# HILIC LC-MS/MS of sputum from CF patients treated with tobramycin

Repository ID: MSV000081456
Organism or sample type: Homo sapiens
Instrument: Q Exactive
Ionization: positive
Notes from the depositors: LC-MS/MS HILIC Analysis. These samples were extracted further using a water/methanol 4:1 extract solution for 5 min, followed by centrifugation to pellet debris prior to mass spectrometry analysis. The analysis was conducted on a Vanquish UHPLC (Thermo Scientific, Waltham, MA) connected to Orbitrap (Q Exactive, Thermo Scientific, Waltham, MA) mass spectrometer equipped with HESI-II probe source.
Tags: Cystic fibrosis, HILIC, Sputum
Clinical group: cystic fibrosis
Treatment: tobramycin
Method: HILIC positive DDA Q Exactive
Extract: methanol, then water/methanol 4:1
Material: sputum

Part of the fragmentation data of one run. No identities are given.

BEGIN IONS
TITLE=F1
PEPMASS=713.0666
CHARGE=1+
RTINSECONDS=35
88.0637 108
177.0435 824
179.0405 986
181.0374 190
230.0464 50
232.0437 85
283.0494 402
285.0465 999
287.0436 538
289.0400 59
336.0524 136
338.0499 545
340.0473 477
342.0449 74
END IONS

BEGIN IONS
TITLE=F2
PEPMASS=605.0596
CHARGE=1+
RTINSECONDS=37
88.0636 175
177.0435 999
179.0406 797
181.0381 98
230.0455 56
232.0432 60
283.0493 590
285.0465 882
287.0437 467
336.0529 315
338.0497 599
340.0474 425
393.0466 89
444.0560 104
END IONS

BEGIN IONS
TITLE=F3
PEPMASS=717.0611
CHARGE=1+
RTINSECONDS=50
88.0636 82
177.0435 378
179.0405 999
181.0376 534
183.0345 81
234.0412 77
283.0496 97
285.0465 559
287.0436 914
289.0408 433
338.0501 173
340.0474 480
342.0443 399
344.0414 100
END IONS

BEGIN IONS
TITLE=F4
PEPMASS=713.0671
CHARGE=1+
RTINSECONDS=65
88.0636 105
177.0436 770
179.0406 906
181.0377 207
230.0464 45
232.0442 103
283.0496 408
285.0467 999
287.0436 556
289.0409 63
336.0529 132
338.0499 548
340.0478 444
342.0450 74
END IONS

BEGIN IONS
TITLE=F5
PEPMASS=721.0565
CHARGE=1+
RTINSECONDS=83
93.0190 64
177.0434 107
179.0406 853
181.0375 999
183.0346 316
285.0473 141
287.0431 873
289.0402 871
291.0379 476
340.0476 235
342.0452 545
344.0421 449
434.0398 64
444.2068 70
END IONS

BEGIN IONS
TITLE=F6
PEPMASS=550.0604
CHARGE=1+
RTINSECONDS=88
119.0856 99
134.9422 73
177.0433 999
179.0407 356
202.2031 77
283.0496 442
285.0474 430
295.9831 77
297.7764 87
298.3462 92
336.0533 145
338.0508 414
467.6521 77
515.4039 90
END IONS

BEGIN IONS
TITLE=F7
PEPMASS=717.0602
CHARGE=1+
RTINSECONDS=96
88.0636 99
90.0606 88
177.0433 403
179.0404 999
181.0374 586
183.0340 79
283.0496 89
285.0463 656
287.0433 999
289.0404 498
338.0496 226
340.0471 509
342.0443 418
344.0412 151
END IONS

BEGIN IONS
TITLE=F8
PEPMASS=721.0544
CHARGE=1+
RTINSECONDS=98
88.0637 76
90.0607 81
177.0437 83
179.0406 855
181.0374 917
183.0346 274
234.0389 71
285.0459 73
287.0435 820
289.0406 999
291.0369 495
340.0484 206
342.0450 508
344.0428 373
END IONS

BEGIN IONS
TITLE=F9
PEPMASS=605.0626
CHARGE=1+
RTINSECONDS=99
88.0637 155
174.8801 41
177.0435 999
179.0404 711
181.0376 88
198.0243 43
208.8420 37
283.0487 365
285.0464 799
287.0431 243
336.0528 191
338.0502 446
340.0462 380
391.0540 54
END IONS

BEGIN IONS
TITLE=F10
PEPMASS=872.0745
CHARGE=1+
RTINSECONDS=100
177.0432 634
179.0401 608
283.0497 508
285.0461 781
287.0440 359
336.0540 333
337.0504 242
338.0495 999
339.0490 206
340.0479 542
391.0536 481
392.0511 220
393.0510 225
446.0509 188
END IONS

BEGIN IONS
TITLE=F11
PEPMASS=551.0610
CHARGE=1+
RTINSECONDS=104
88.0638 100
90.0608 70
119.0857 77
137.0453 68
150.0788 58
177.0432 871
179.0405 999
181.0376 83
283.0473 429
285.0461 712
287.0433 215
336.0522 212
338.0495 430
340.0466 213
END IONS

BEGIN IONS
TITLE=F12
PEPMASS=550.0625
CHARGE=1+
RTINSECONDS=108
84.0238 54
177.0434 999
179.0401 418
228.8961 59
283.0480 466
285.0461 573
287.0447 72
336.0535 292
338.0501 460
434.9210 63
END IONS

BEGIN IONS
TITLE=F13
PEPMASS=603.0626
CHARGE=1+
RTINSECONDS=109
88.0636 91
177.0434 999
179.0403 393
277.3074 59
283.0198 70
283.0486 602
285.0481 545
287.0451 77
311.7950 56
336.0526 431
338.0493 490
391.0535 75
393.0482 69
576.0930 61
END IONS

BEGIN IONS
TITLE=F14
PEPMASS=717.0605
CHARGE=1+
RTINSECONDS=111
88.0635 97
177.0434 370
179.0405 999
181.0374 562
183.0346 89
232.0430 89
283.0493 102
285.0463 615
287.0434 951
289.0404 443
338.0493 191
340.0475 541
342.0444 397
344.0411 95
END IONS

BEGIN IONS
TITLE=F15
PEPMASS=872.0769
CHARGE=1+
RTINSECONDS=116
177.0436 803
179.0405 493
283.0491 468
285.0468 688
287.0428 338
336.0524 541
337.0510 212
338.0493 999
339.0478 273
340.0470 578
391.0545 434
392.0518 453
393.0509 368
446.0523 229
END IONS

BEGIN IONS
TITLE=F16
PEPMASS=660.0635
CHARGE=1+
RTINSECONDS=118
88.0635 101
90.0607 62
177.0431 614
179.0404 999
181.0375 288
232.0448 66
283.0494 211
284.8371 55
285.0465 866
287.0436 494
338.0500 327
338.1345 49
340.0469 521
342.0426 52
END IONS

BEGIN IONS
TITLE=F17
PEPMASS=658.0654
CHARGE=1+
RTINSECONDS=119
79.0396 44
88.0637 229
177.0431 882
179.0405 747
181.0374 70
283.0506 486
285.0462 999
287.0428 230
336.0534 213
338.0516 413
340.0477 286
460.1080 55
546.2836 52
END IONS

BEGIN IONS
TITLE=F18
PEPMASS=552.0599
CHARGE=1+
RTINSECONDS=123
88.0635 59
115.9700 38
171.1146 36
177.0435 840
179.0406 999
181.0370 208
283.0501 353
285.0460 639
287.0436 346
336.0515 71
338.0502 363
340.0475 283
END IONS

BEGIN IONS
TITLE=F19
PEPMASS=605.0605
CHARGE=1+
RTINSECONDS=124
88.0634 83
177.0434 999
179.0404 827
181.0367 79
230.0474 48
283.0493 426
285.0461 740
287.0440 332
336.0535 259
338.0497 672
340.0471 409
493.8016 43
530.3430 40
548.8994 36
END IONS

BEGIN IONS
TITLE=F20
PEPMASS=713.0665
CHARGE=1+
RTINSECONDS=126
88.0635 93
177.0433 908
179.0403 996
181.0373 189
230.0462 52
232.0431 102
283.0493 385
285.0462 999
287.0435 569
289.0399 79
336.0530 152
338.0495 531
340.0471 455
342.0449 90
END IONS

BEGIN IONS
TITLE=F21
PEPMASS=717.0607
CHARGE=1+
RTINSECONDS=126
88.0636 79
177.0434 423
179.0404 999
181.0374 568
183.0343 74
232.0428 73
234.0403 71
285.0461 598
287.0432 928
289.0402 417
338.0498 187
340.0472 497
342.0441 416
344.0411 78
END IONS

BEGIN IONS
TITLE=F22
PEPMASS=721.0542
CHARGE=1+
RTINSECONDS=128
88.0635 42
90.0607 126
177.0434 127
179.0403 826
181.0375 846
183.0345 199
285.0464 153
287.0434 779
289.0402 999
291.0379 379
340.0475 201
342.0440 566
344.0413 531
346.0368 71
END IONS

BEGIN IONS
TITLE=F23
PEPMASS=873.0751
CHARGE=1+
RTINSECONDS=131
177.0434 728
179.0403 794
231.8784 423
233.8759 420
283.0482 398
285.0461 892
287.0439 522
336.0527 376
338.0501 999
339.0476 280
340.0473 860
391.0545 454
392.0510 406
393.0503 499
END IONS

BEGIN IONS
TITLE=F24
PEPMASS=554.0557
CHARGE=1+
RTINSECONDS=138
88.0638 72
177.0435 601
179.0403 999
181.0372 335
232.0425 52
264.2695 54
283.0483 157
285.0467 524
287.0432 533
289.0413 176
338.0505 353
340.0480 402
342.0449 171
344.0416 53
END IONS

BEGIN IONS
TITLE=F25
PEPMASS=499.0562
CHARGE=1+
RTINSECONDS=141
88.0637 224
90.0608 102
177.0434 822
179.0404 999
181.0379 180
244.9932 43
285.0468 163
287.0437 54
338.0513 57
399.1395 46
493.1756 43
END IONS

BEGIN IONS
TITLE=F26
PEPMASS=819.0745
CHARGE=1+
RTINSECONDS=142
177.0432 601
179.0403 640
181.0378 109
232.0432 79
283.0492 475
285.0457 850
287.0438 422
336.0520 342
338.0486 999
339.0460 97
340.0481 388
391.0528 314
393.0503 88
444.0556 113
END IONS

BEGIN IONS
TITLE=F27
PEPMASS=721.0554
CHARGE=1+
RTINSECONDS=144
90.0607 95
177.0433 166
179.0406 726
181.0375 999
183.0345 286
234.0408 96
285.0470 151
287.0434 802
289.0404 828
291.0375 399
340.0476 268
342.0448 522
344.0415 361
346.0406 90
END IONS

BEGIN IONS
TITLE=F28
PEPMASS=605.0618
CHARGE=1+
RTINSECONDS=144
88.0635 143
177.0434 999
179.0405 803
181.0373 195
283.0494 538
285.0463 957
287.0435 395
336.0531 324
338.0493 659
340.0471 428
342.0445 93
391.0532 90
393.0518 79
446.0531 70
END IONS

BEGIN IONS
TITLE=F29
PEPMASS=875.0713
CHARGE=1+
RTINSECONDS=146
177.0435 649
179.0403 718
181.0374 350
233.8750 313
283.0494 298
285.0462 698
287.0430 609
338.0496 649
339.0494 323
340.0470 999
342.0446 454
391.0533 245
393.0506 554
446.0513 305
END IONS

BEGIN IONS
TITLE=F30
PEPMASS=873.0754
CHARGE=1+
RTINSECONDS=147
177.0434 645
179.0405 639
283.0495 372
285.0462 762
287.0431 372
336.0530 322
338.0495 999
339.0485 382
340.0469 806
342.0448 243
391.0527 303
392.0508 231
393.0504 444
446.0538 279
END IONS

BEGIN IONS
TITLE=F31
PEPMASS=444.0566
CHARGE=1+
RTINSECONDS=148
86.0538 48
88.0636 247
177.0434 999
179.0405 799
194.9053 59
232.1540 51
246.9505 54
283.0506 215
285.0467 321
287.0440 94
336.0527 76
338.0506 211
340.0495 61
END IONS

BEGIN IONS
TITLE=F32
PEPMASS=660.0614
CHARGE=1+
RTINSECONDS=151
88.0635 153
177.0434 646
179.0405 999
181.0376 270
232.0433 96
283.0501 232
285.0461 834
287.0430 401
289.0413 91
336.0520 99
338.0493 449
340.0471 512
342.0430 116
556.9017 29
END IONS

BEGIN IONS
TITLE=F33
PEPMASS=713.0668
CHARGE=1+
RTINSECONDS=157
88.0638 129
177.0433 777
179.0405 999
181.0376 143
230.0477 33
232.0443 44
283.0494 487
285.0464 960
287.0432 620
289.0415 91
336.0533 149
338.0501 570
340.0477 514
342.0446 92
END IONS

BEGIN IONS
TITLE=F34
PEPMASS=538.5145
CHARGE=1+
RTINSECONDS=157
136.0617 75
252.2691 44
264.2681 999
265.2713 190
282.2773 152
283.2821 155
520.5039 22
END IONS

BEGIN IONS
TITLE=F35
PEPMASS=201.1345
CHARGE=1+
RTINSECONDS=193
115.9791 56
116.9746 29
118.0861 22
128.1429 33
131.9743 169
132.9693 121
143.0815 999
144.0853 139
149.9849 66
150.9802 33
159.9703 48
177.9796 58
178.9747 26
201.1356 29
END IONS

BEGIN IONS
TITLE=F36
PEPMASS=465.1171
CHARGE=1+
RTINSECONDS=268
176.0658 999
177.0695 75
329.1421 177
330.1447 33
397.1299 112
END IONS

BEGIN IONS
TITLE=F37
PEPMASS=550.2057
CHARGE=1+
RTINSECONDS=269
170.1695 27
176.0658 999
192.1261 25
208.8303 29
210.0502 186
329.1423 114
397.1302 31
482.2193 244
483.2221 60
516.3199 32
END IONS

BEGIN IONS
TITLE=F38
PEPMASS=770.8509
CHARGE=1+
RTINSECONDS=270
90.9767 392
158.9642 564
176.0656 175
226.9516 999
227.9554 21
294.9376 47
362.9265 249
430.9132 99
482.2166 45
END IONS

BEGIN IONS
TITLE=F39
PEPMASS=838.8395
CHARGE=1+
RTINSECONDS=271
90.9766 266
158.9641 466
176.0658 268
226.9516 999
227.9558 50
294.9385 52
362.9269 217
397.1296 39
430.9139 171
482.2212 66
END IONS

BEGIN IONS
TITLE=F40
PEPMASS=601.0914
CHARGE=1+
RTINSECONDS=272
176.0658 999
177.0693 63
194.0221 46
329.1421 179
397.1299 252
398.1324 44
END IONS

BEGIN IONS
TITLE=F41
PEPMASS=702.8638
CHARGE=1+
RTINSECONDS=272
90.9767 385
158.9642 504
176.0663 115
226.9517 999
227.9556 58
294.9383 49
362.9262 165
430.9149 36
END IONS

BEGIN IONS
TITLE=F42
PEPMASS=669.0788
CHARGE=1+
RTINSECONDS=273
158.9648 26
176.0659 999
177.0701 48
180.7929 21
194.0223 131
226.9517 36
312.0398 31
329.1423 206
329.9980 25
330.1453 23
397.1299 317
398.1334 35
END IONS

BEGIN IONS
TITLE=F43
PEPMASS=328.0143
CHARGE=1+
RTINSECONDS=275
122.9244 41
124.9226 224
176.0658 343
192.0396 999
193.0430 110
END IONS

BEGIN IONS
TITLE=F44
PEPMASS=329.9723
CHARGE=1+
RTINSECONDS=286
93.8856 55
107.0799 68
163.9276 63
178.0238 330
193.9979 999
194.0223 210
243.7418 59
END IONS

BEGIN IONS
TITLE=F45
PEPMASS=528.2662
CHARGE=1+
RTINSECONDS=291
86.0966 207
199.1081 111
217.1184 999
218.1223 57
237.9779 27
401.9622 30
END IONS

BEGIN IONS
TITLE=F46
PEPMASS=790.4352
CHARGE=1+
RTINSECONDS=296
86.0965 95
173.1291 74
184.0731 72
185.0924 95
185.1656 69
201.1232 87
213.0869 999
298.1768 84
326.1710 390
425.2392 69
526.2883 86
541.3484 64
590.3163 124
726.6240 52
END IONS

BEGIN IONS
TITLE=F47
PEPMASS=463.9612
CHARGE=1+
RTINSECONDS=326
170.0430 269
184.0729 60
222.0016 237
240.0121 263
268.0069 999
269.0087 287
286.0168 923
287.0194 200
365.9857 107
387.4152 62
END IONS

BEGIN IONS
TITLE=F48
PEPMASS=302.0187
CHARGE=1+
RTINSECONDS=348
90.9478 72
99.0917 92
112.0994 999
113.1031 91
116.9506 78
130.9668 57
162.0085 66
172.0294 108
186.0455 72
212.0243 62
217.0275 180
229.9983 62
243.0058 76
302.0195 150
END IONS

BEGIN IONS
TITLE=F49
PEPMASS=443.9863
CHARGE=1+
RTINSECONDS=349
112.0994 709
114.9352 61
130.9662 60
162.0087 88
172.0290 171
186.0453 78
217.0271 149
229.9982 85
243.0050 93
258.0302 116
302.0187 999
303.0220 189
346.0096 644
347.0123 170
END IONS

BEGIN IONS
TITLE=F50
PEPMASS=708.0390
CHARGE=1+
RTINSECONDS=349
112.0997 56
141.1020 183
152.0565 999
185.0916 95
203.1015 61
215.8159 58
281.8703 60
302.0198 74
335.3953 51
346.0095 107
347.0179 92
603.0343 87
647.0206 188
648.0136 85
END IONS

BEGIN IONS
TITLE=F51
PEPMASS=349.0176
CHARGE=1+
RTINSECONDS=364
112.0994 125
159.0064 121
187.0011 114
199.0494 198
205.0116 102
207.9750 167
215.0317 113
233.0429 863
234.0462 98
259.0217 175
261.0375 387
305.0269 627
306.0295 100
349.0175 999
END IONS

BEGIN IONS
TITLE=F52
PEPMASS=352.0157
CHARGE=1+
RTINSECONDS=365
112.0995 182
203.0428 175
209.9706 87
211.9677 88
219.0265 187
235.0384 258
236.0395 506
237.0360 999
263.0141 90
264.0366 288
265.0306 476
308.0248 611
309.0203 849
352.0142 825
END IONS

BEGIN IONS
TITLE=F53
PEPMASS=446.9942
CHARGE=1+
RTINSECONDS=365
87.1011 41
233.0437 358
261.0380 222
305.0275 359
349.0176 999
350.0210 84
417.5102 44
END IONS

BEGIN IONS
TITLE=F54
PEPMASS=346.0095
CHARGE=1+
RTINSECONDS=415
99.0918 69
112.0994 999
158.0143 59
172.0290 117
174.0083 74
186.0082 63
186.0453 114
217.0273 230
230.0348 81
243.0057 74
271.8871 60
282.0139 60
302.0182 731
346.0099 100
END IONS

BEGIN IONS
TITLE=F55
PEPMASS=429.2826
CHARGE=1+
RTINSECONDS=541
84.0809 750
84.9899 57
129.1023 999
273.3244 53
429.2846 121
END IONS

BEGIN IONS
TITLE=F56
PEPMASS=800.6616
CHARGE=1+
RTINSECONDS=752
82.0658 26
86.0965 33
89.0599 26
184.0736 525
241.9697 25
252.2686 152
264.2684 999
265.2714 155
282.2787 37
389.9941 30
533.5669 25
602.5890 188
603.5893 47
620.6006 37
END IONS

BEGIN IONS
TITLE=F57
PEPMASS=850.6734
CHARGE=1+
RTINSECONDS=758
89.0595 50
184.0734 260
271.2806 56
421.8232 50
850.6757 999
END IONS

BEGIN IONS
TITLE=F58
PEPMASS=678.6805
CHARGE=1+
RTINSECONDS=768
82.0654 27
140.9569 20
252.2684 36
264.2677 321
265.2712 35
280.2998 44
292.2993 999
293.3029 206
310.3097 43
536.9755 30
649.3832 28
660.6591 42
END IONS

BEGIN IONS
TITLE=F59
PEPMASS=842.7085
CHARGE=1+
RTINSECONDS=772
81.0699 31
86.0967 33
184.0732 431
252.2688 193
264.2682 999
265.2719 203
266.2834 53
278.2837 133
282.2785 87
292.2995 196
644.6334 210
645.6386 107
662.6433 82
663.6491 32
END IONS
